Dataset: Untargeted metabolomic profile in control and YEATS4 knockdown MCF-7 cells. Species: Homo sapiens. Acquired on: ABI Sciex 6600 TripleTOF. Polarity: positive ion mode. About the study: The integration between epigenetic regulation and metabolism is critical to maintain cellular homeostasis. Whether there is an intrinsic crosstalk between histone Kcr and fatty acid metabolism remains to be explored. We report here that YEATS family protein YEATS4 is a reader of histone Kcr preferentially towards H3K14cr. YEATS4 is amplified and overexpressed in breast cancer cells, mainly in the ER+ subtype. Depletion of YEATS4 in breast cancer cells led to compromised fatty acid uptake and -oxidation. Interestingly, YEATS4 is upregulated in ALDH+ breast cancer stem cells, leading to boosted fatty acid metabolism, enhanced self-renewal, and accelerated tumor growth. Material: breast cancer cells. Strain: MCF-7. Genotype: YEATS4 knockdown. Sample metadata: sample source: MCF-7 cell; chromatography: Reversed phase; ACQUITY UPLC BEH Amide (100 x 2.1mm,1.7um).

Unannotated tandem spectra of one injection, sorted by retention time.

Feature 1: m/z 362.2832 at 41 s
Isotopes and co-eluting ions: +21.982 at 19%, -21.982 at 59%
VERY STRONG, > 60 %:
81.070	290.302	91.057	94.066	93.070
STRONG, 25–60 %:
126.132	166.160	142.092	119.088	105.073	79.057	82.068	107.088	96.082	344.272	58.028
MEDIUM, 5–25 %:
67.055	70.067

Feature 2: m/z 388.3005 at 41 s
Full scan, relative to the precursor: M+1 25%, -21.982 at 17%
VERY STRONG, > 60 %:
95.086	129.059	67.057	105.073
STRONG, 25–60 %:
57.072	79.057	81.071	91.057	93.073	107.087	173.139	362.283	69.073	94.070	111.043	117.075	131.091	133.102

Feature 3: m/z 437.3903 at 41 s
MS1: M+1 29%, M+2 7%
VERY STRONG, > 60 %:
385.322
STRONG, 25–60 %:
384.337	403.335	95.089	402.364	117.074	349.308	377.281
MEDIUM, 5–25 %:
79.058	81.073	109.106	367.303	420.358	67.056	93.070	119.091	123.123	134.108

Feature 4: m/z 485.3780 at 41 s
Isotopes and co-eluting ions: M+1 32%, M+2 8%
VERY STRONG, > 60 %:
485.376
STRONG, 25–60 %:
102.095
MEDIUM, 5–25 %:
302.205
WEAK, ≤ 5 %:
184.179	123.118	402.356	128.119	133.104	381.930	384.343	385.319	424.315	446.156

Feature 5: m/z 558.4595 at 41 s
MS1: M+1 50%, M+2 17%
VERY STRONG, > 60 %:
558.453
MEDIUM, 5–25 %:
256.273	485.370
WEAK, ≤ 5 %:
556.737	102.094	245.165	277.228	73.927	115.073	117.074	120.065	133.076	158.032	177.117	196.084	203.084	215.169	229.137

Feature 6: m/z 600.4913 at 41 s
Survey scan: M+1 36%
VERY STRONG, > 60 %:
558.460	133.089	89.063
STRONG, 25–60 %:
177.115	583.463	415.267	257.253
MEDIUM, 5–25 %:
301.282	85.102	213.230	45.036	221.141	327.219	371.248	87.040	99.117	113.140	117.090

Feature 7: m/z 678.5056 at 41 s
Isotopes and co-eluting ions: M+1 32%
VERY STRONG, > 60 %:
678.502	661.478
STRONG, 25–60 %:
133.089	177.115
MEDIUM, 5–25 %:
291.241	89.060	335.270	221.141	535.333	131.077	87.045	317.257	309.200	45.034	85.102	247.216
WEAK, ≤ 5 %:
265.177	175.105

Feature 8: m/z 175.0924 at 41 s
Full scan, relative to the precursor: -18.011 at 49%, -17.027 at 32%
VERY STRONG, > 60 %:
132.049
STRONG, 25–60 %:
130.070
MEDIUM, 5–25 %:
104.052	118.069	157.083	77.039	147.069
WEAK, ≤ 5 %:
103.056	105.037	115.057	158.066	44.051	97.068	117.074	146.084

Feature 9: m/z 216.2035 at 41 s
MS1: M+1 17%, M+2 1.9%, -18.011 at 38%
VERY STRONG, > 60 %:
55.056	69.071	83.088
STRONG, 25–60 %:
95.087	57.072	81.073
MEDIUM, 5–25 %:
97.101	107.088	93.074	43.054	41.039	79.056	121.101	67.055	111.082	86.062	71.085	125.099

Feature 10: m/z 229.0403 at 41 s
VERY STRONG, > 60 %:
229.037
STRONG, 25–60 %:
201.045
MEDIUM, 5–25 %:
183.035	55.058	69.075	93.071	95.090	83.091	107.091	109.102	173.051	211.040	44.980	67.056	79.056	81.071	96.094	97.108

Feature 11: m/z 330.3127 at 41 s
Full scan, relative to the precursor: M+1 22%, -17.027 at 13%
VERY STRONG, > 60 %:
74.061
MEDIUM, 5–25 %:
60.044	72.083	56.050	282.294
WEAK, ≤ 5 %:
171.157	95.087	98.993	264.281	294.288	67.056	86.065	91.055	109.109	270.292	300.295	312.305

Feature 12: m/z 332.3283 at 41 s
VERY STRONG, > 60 %:
332.331	88.076
STRONG, 25–60 %:
270.290
MEDIUM, 5–25 %:
70.066	150.118	57.071	71.090	74.065	114.078	132.109	43.055	85.108
WEAK, ≤ 5 %:
41.039	60.047	81.071	83.088	102.094	105.072

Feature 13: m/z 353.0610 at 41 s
VERY STRONG, > 60 %:
353.058
MEDIUM, 5–25 %:
332.331
WEAK, ≤ 5 %:
271.083	273.106	270.290	95.087	150.116	69.070	70.066	81.070	98.095	109.105	136.086	154.127	162.132	255.085	289.101	53.942

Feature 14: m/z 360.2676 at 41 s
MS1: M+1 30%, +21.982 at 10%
VERY STRONG, > 60 %:
67.056	360.272	353.061
STRONG, 25–60 %:
105.070	93.073	58.029	94.068	95.087	107.090	124.115	131.087	79.058	81.074	82.069	84.085	91.055	119.094	342.255

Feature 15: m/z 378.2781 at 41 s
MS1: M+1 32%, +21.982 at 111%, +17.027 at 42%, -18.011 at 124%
VERY STRONG, > 60 %:
67.056	360.267	69.072	81.074	83.089	109.102	125.099	179.113	279.244	57.074	93.062	95.089	107.090	127.116
STRONG, 25–60 %:
55.060	74.026	79.059	91.057

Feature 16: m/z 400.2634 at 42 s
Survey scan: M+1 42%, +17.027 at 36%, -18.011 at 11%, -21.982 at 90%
VERY STRONG, > 60 %:
400.265
STRONG, 25–60 %:
79.057	318.254	117.075
MEDIUM, 5–25 %:
77.037	85.030	91.054	105.075	110.065	131.090	136.063	169.108	382.260	41.040	55.058	67.057	69.070	80.051

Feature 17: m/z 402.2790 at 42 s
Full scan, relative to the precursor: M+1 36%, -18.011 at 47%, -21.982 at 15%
VERY STRONG, > 60 %:
119.089	93.071	384.263	79.057	105.073	107.087	402.275
STRONG, 25–60 %:
74.025	81.073	91.058	95.087	122.086	178.133	318.259	356.274	67.056	69.071	70.066

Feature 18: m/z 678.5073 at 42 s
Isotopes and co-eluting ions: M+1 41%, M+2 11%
VERY STRONG, > 60 %:
678.510
STRONG, 25–60 %:
661.479	133.090
MEDIUM, 5–25 %:
89.062	177.117	291.239	335.273	131.074	221.144	71.086	535.328	87.045	317.262	175.099
WEAK, ≤ 5 %:
265.173	165.097	247.214	617.450

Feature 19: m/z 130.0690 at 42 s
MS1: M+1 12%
VERY STRONG, > 60 %:
130.072	77.042	103.059
MEDIUM, 5–25 %:
128.057	102.050	41.040	51.025	53.042
WEAK, ≤ 5 %:
57.074	65.004	105.050	43.020	55.054	74.011	75.024	79.911	84.041	95.862

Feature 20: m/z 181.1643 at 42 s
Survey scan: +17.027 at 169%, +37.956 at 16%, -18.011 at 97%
VERY STRONG, > 60 %:
55.053	123.082	130.070
STRONG, 25–60 %:
41.039	43.019	57.054	77.042	79.058	83.048	92.064	103.056	107.091	109.052	119.037	139.052	148.061
MEDIUM, 5–25 %:
42.039	53.039

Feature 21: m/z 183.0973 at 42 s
VERY STRONG, > 60 %:
183.098
MEDIUM, 5–25 %:
115.057	98.987
WEAK, ≤ 5 %:
142.072	168.077	55.056	81.073	91.053	41.039	45.037	68.062	105.033	106.076	124.120	129.074	143.076	166.066	43.016

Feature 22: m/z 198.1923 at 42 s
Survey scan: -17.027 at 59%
VERY STRONG, > 60 %:
183.098	83.088
STRONG, 25–60 %:
115.055	55.057	71.089
MEDIUM, 5–25 %:
43.054	59.051	69.074	97.104	107.088	110.025	138.037	41.042	44.013	49.998	56.044	57.077	66.028

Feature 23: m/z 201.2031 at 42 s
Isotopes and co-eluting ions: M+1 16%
VERY STRONG, > 60 %:
86.098
STRONG, 25–60 %:
69.070
MEDIUM, 5–25 %:
88.116	71.088	44.052	41.040	43.055
WEAK, ≤ 5 %:
67.056

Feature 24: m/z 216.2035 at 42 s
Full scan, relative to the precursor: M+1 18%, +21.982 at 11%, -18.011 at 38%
VERY STRONG, > 60 %:
55.056	83.087	69.072
STRONG, 25–60 %:
57.071	97.104	93.071
MEDIUM, 5–25 %:
95.086	81.071	67.056	43.055	41.040	79.058	107.088	121.107	71.088	44.015	86.096	111.085

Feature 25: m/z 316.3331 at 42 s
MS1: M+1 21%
VERY STRONG, > 60 %:
316.334
STRONG, 25–60 %:
106.090	86.097	95.086	57.071	71.086	81.071	109.103	83.086
MEDIUM, 5–25 %:
72.083	88.078	69.072	123.121	133.104	55.057	97.101	70.065	141.136

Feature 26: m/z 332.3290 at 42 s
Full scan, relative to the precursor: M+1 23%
VERY STRONG, > 60 %:
332.328
STRONG, 25–60 %:
270.287	88.078	150.115
MEDIUM, 5–25 %:
43.054	57.070	71.085	70.069	85.101	316.326
WEAK, ≤ 5 %:
132.110	314.317	106.087	41.040	55.053	81.070	86.097	102.094

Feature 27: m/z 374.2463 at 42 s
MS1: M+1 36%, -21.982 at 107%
VERY STRONG, > 60 %:
332.336
STRONG, 25–60 %:
270.290	374.247	79.056	88.079
MEDIUM, 5–25 %:
57.071	71.050	81.073	93.078	97.099	143.091	150.116	159.120	356.269	121.113	122.099	130.048	131.093

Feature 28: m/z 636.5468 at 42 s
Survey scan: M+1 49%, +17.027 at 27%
VERY STRONG, > 60 %:
636.543
STRONG, 25–60 %:
290.254
MEDIUM, 5–25 %:
263.247	338.275	356.295	618.533	245.229	309.255	91.055	193.165	272.248	308.275	522.439	139.123	149.135	151.087	153.131	157.106

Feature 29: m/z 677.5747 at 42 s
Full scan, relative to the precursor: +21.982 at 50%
VERY STRONG, > 60 %:
636.551	338.275	310.294
STRONG, 25–60 %:
352.290	395.298	505.467	563.470	618.494	659.579
MEDIUM, 5–25 %:
123.118	133.091	136.836	178.176	189.174	191.975	222.202	263.250	279.258

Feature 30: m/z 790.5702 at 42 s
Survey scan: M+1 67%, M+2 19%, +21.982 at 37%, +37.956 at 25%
VERY STRONG, > 60 %:
308.307	354.295
STRONG, 25–60 %:
677.588	790.570
MEDIUM, 5–25 %:
192.010	283.293	337.294	339.310	595.505	621.511	80.053	85.026	99.989	299.816	311.270	313.277	317.863	326.317
